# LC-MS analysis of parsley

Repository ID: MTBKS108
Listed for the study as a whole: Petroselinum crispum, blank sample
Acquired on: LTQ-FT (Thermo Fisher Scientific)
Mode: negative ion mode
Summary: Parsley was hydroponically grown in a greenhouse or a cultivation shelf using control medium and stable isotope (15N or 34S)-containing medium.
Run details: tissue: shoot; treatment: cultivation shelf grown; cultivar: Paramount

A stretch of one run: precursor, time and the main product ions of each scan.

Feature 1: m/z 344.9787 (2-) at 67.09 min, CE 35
280.9679:100
301.0715:3
327.2846:13

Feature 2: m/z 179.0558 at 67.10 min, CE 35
70.9283:8
81.9723:3
86.9350:10
88.8997:10
112.8824:7
116.9132:11
119.0301:6
125.1149:4
131.0395:6
134.9761:8
136.8664:5
141.0699:5
143.0183:22
158.9107:7
161.0358:100
164.0052:33

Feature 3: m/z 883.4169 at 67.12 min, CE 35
335.3934:18
369.3276:22
413.1491:9
559.4270:14
591.4494:27
611.7072:8
675.6236:8
709.5681:8
739.6690:100
742.9705:8
778.3861:11
795.5469:12
838.1945:13
839.1686:54
839.8223:15
851.5788:31
864.8740:24
865.7337:37

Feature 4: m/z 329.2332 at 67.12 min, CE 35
169.1609:5
171.0378:100
181.1804:5
183.1772:3
197.1208:4
199.1825:13
201.1721:82
211.1665:13
213.1104:8
227.2310:5
229.1586:4
275.2361:36
285.2130:5
293.2779:44
309.2451:8
311.2497:87

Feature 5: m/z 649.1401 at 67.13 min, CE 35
270.0997:5
281.0058:8
325.3085:6
337.3926:6
361.1984:6
373.0038:5
462.4725:4
465.4207:8
493.7490:13
494.5150:5
551.6600:4
604.1340:9
605.1601:19
606.3091:100
609.8401:6
614.5014:4
631.8937:19
632.5029:7

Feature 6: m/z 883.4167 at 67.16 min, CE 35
391.3075:42
477.9771:61
527.3702:60
573.2452:88
617.2018:29
637.3602:70
654.4262:70
703.5900:72
721.1522:54
793.5318:99
813.6761:50
819.7199:69
821.5677:81
836.6268:73
838.7363:87
850.7062:68
851.5058:100
868.1022:59

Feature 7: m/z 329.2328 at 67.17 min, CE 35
171.0312:100
185.1002:5
199.1702:10
201.1156:85
211.1301:9
213.0950:8
229.0628:3
275.2672:49
283.2859:3
285.1401:5
293.3159:44
309.1746:5
311.3202:89

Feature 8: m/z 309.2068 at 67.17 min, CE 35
171.0482:29
233.2769:5
251.2569:23
291.2608:100

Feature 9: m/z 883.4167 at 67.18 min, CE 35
301.2830:17
389.3887:34
609.4718:14
713.5573:20
770.6238:18
778.3517:25
793.2234:100
821.5348:41
840.0470:32
840.8384:31
865.4559:12
866.6271:57

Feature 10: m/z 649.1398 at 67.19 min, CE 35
320.9663:5
384.2954:7
398.2820:9
415.3660:5
447.2003:10
465.3491:20
514.2308:7
543.5531:9
547.7320:6
549.3251:6
591.3427:6
604.3624:26
605.5172:24
606.2969:100
613.0560:6
626.8279:15
628.0049:13
631.1946:6

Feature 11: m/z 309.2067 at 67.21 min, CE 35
171.1090:31
233.2174:6
237.2418:4
251.1675:22
291.2433:100

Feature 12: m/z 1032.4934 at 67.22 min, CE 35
306.0454:55
522.2671:24
623.5765:5
759.3936:15
826.0938:11
841.3772:7
903.1494:11
903.7523:5
912.0344:4
921.5524:11
957.5085:3
970.4502:44
978.9886:7
996.2528:15
996.8962:12
999.9426:13
1008.6512:12
1014.3914:100

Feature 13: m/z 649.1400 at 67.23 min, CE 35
197.0767:9
337.2643:6
341.3640:4
416.0197:4
423.1422:4
457.0807:4
465.4001:28
477.3781:6
504.1913:3
526.0267:10
544.1783:4
554.1748:9
588.3725:4
605.2769:8
606.2747:100
613.2354:4
631.5573:12
632.3553:20

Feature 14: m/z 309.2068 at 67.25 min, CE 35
171.0310:33
233.2552:6
237.2601:4
251.2295:25
291.2434:100

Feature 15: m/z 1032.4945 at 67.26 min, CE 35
287.9902:5
306.2542:56
377.0670:11
539.2681:5
545.0540:5
682.3097:9
733.7842:4
739.4849:10
747.3342:10
810.1398:4
833.8818:6
901.2291:7
903.4094:8
947.8876:8
952.5399:10
970.5651:29
987.8728:13
1014.5718:100

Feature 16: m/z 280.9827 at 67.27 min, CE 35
96.8591:8
121.1223:4
154.8965:15
185.2188:5
197.1357:6
201.2389:3
219.1306:7
235.0314:30
237.0363:30
253.2183:15
263.1879:100
265.1231:39
265.9557:4

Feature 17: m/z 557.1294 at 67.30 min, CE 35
471.2302:3
513.1435:100

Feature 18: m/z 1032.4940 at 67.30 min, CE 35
288.3223:7
306.1792:100
374.2421:12
513.3030:16
679.4161:19
776.1476:10
783.3240:10
827.3359:6
841.4897:4
903.4719:5
911.2736:11
956.1851:18
970.5840:62
986.6393:6
987.3928:9
988.4214:5
996.5640:11
1014.4150:94

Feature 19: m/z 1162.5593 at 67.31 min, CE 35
902.2841:11
976.3491:6
1031.5586:12
1032.4005:6
1100.5715:11
1118.7670:10
1144.7092:100

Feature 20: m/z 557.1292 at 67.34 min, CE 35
471.1635:9
513.1822:100
538.7289:4

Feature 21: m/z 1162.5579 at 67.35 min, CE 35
519.4919:4
855.7482:4
968.7141:3
1033.7097:8
1065.2421:9
1134.6738:6
1144.4609:100
1155.1931:16

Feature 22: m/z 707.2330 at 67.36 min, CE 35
307.1325:5
349.2456:7
375.0056:3
377.1794:5
427.3740:22
453.4205:12
471.2611:100
495.2023:29
498.4474:5
539.1900:94
543.4973:4
617.9527:6
623.0377:5
627.6406:5
662.5352:10
663.3663:45
682.0436:4
689.5368:7

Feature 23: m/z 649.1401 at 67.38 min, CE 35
465.3531:5
587.3182:4
605.2384:100
616.8499:8
617.5381:3
630.6999:8
631.4724:8

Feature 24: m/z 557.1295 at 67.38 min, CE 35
470.9531:3
513.1544:100
538.3552:5

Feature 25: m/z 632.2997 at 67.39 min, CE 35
209.9964:10
254.0575:16
272.0961:100
359.3266:19
613.6115:4

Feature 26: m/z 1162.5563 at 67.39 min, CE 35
545.1284:29
610.4766:15
829.3109:17
1033.7642:8
1115.8711:26
1138.3324:67
1144.5784:100

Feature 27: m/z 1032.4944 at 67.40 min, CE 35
305.8933:100
307.3350:29
356.4215:8
505.3865:7
537.6117:27
563.6530:7
622.6180:7
687.6356:5
702.9739:8
760.3333:8
827.6002:5
971.4320:11
975.6560:18
978.4818:7
984.9015:9
986.7253:5
1002.8805:33
1015.4149:51

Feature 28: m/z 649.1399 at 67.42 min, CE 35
465.3342:7
603.2371:5
605.2846:100
630.9866:9

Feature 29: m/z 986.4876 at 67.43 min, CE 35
288.2227:7
306.2208:100
352.1250:7
625.1541:4
647.7404:6
870.6469:6
900.1049:4
924.5282:42
942.1833:7
968.4634:23

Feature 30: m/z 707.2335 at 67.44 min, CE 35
288.9352:10
306.9668:10
311.1680:6
325.2966:13
331.1953:8
427.1829:12
430.0442:7
453.0690:20
471.2174:100
495.2524:59
539.0901:79
543.4290:8
578.5892:8
583.0681:7
642.6792:10
644.1037:14
663.2783:59
689.9817:12

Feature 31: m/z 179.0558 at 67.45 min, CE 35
86.9881:12
88.9729:8
98.9254:3
100.9243:5
117.0244:8
118.9738:14
124.8356:4
135.0176:11
141.0604:10
142.9338:16
151.0142:7
158.8178:11
161.0241:100
164.0125:36

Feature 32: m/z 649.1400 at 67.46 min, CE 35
329.3429:4
465.2676:8
586.5837:10
602.7321:4
605.2477:100
612.8692:3
613.8215:4
631.4241:5

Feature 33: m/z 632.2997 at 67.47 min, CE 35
254.0903:20
272.0783:100
359.2672:19
586.2465:4
613.9599:6

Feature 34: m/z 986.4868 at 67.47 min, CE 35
306.0803:100
738.2290:4
743.2284:7
775.6166:3
800.8630:3
865.2351:8
889.6255:5
910.7947:4
912.8319:11
923.6829:6
924.6433:16
956.1150:6
958.4387:11
964.0215:4
964.9341:8
967.0911:8
968.3843:35

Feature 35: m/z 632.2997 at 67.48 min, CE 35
210.2100:6
254.1424:19
272.1500:100
273.1852:16
359.3300:13
360.1169:10
615.2237:6

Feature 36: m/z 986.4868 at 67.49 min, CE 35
288.0587:5
306.1049:100
307.2079:15
414.9088:6
657.4265:5
659.6223:11
807.4951:10
811.6320:4
857.8033:8
903.6169:4
905.3217:9
924.3936:7
925.5262:12
944.9297:4
962.1110:20
969.5876:17

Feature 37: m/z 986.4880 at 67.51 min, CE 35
306.0659:100
324.3715:3
588.4762:8
924.5579:19
926.3157:5
942.5254:6
953.2681:3
956.2267:3
967.7788:14
968.5583:24

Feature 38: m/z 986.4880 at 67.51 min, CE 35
289.1827:3
306.1253:100
307.1339:35
573.0368:3
577.4250:6
605.1331:5
710.3885:12
807.5339:5
822.4387:4
868.0298:4
875.5540:9
898.6080:3
902.8534:3
924.9644:5
925.7111:3
943.2577:15
955.8033:6
969.4070:46

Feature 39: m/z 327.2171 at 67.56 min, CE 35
156.9845:13
165.1945:8
167.0704:4
171.1182:36
185.0961:7
197.1004:14
201.0993:89
209.1630:5
211.1311:3
213.2502:5
223.1376:5
247.2241:3
265.2728:6
273.2859:6
281.1859:9
282.9675:4
291.2981:60
309.3217:100

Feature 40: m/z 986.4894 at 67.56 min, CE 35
306.1453:100
307.0459:16
393.2717:4
529.1359:4
650.4211:5
751.2793:14
851.6901:22
853.7324:7
859.4032:7
881.3700:7
905.1119:7
918.0116:5
939.9277:6
941.1620:8
943.8156:11
951.5078:4
953.9341:3
969.6445:4

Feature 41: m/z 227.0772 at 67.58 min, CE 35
180.9997:100
183.1849:7
207.0663:9
209.2464:16

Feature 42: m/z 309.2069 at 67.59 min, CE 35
171.1536:25
237.2445:3
251.2269:22
291.2235:100

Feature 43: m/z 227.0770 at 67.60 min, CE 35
181.1107:100
183.0965:7
206.9955:8
209.0803:17

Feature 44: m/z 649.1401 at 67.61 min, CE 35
295.0505:11
319.2412:6
329.3828:8
465.3424:44
483.3292:8
504.3323:8
524.9926:7
544.4606:8
563.1584:7
565.3582:6
580.4827:18
586.4255:7
587.5290:16
603.6616:7
604.5782:20
606.3335:100
613.4036:18
631.6494:15

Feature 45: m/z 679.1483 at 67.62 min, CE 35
311.3109:5
539.1345:3
635.3167:100

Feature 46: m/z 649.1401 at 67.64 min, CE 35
312.1632:7
359.3425:4
422.2543:4
465.3292:25
466.4217:7
477.5028:5
483.4752:17
523.4129:8
566.4457:7
573.6532:4
578.5294:6
585.7839:5
587.4597:8
604.2070:19
606.3422:100
614.4637:6
631.4801:10
632.5718:5

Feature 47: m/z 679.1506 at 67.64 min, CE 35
635.3028:100

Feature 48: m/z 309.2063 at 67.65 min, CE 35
171.0980:27
229.2120:7
233.1477:6
237.1647:4
251.2080:24
265.1256:5
273.2398:4
291.3092:100

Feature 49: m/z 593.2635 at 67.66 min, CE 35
224.9809:28
283.9894:16
284.9534:8
299.0989:100
413.0790:7
427.3732:9
439.4786:10
455.1816:7
481.2145:17
483.3999:17
495.4716:26
502.9930:15
523.5538:14
524.4031:8
546.4544:7
547.1496:14
549.2375:10
575.3151:11

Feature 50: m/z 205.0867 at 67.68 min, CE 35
132.0657:14
148.0595:6
160.9874:100

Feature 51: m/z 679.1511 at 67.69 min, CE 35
499.3206:4
635.2289:100

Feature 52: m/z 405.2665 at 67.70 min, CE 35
341.4117:17
359.3001:100
360.9569:3
387.1487:11

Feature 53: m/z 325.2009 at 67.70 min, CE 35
163.0433:8
170.9681:18
182.8987:12
197.1307:17
209.1674:21
211.1931:11
223.2727:4
235.0828:11
237.2346:13
239.1942:11
241.1975:6
249.1465:5
250.8328:5
261.1590:5
279.2031:8
281.0643:12
289.2472:23
307.2552:100

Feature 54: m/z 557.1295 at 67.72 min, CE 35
513.2204:100

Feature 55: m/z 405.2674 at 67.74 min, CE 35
341.2477:19
359.1787:100
361.2572:3
387.2663:16

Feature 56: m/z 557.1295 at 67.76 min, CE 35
471.1446:4
513.2331:100

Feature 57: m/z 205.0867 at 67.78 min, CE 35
131.9867:12
148.0065:9
161.0922:100
187.0870:3

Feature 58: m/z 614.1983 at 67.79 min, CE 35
224.8872:26
243.1331:50
295.1123:56
317.2804:100
335.1448:26
412.4168:40
500.3591:27
509.3325:27
514.0607:31
549.9075:45
569.2425:77
569.8469:23
570.6041:44
581.6104:38
582.4847:16
585.4954:26
595.5784:22
596.3867:30

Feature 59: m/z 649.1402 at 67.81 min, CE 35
329.2677:4
465.1556:7
603.2011:4
605.2772:100
631.3105:4

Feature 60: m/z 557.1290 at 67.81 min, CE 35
471.2416:5
513.2746:100
